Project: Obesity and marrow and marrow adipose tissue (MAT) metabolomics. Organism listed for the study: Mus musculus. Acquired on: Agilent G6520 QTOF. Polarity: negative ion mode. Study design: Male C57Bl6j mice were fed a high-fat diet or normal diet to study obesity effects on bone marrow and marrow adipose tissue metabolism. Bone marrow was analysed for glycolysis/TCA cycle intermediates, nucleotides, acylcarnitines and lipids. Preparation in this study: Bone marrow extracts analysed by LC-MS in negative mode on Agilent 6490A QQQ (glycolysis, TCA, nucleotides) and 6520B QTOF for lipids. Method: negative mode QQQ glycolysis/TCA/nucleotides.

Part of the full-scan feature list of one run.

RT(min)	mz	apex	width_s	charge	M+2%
29.04	513.296	1.9e3	80	-	-
29.09	501.268	2.1e3	70	-	-
29.49	330.979	3.0e3	125	-	-
30.05	330.975	2.2e3	9	-	-
30.24	330.977	2.2e3	16	-	-
30.39	515.283	1.8e3	19	-	-
30.88	330.978	2.1e3	56	-	-
30.95	330.922	3.4e3	136	-	-
31.05	268.904	1.8e3	164	-	-
31.23	330.976	1.9e3	23	-	-
31.51	314.908	2.5e3	118	-	-
31.63	330.980	2.1e3	17	-	-
31.75	249.034	9.2e3	241	-	-
31.86	330.976	1.9e3	79	-	-
33.17	327.018	1.8e3	9	1	-
33.50	327.021	1.9e3	27	-	-
34.03	249.032	1.0e4	10	-	-
34.10	327.021	2.2e3	38	-	-
34.22	249.032	1.0e4	7	-	-
34.55	249.032	1.1e4	9	-	-
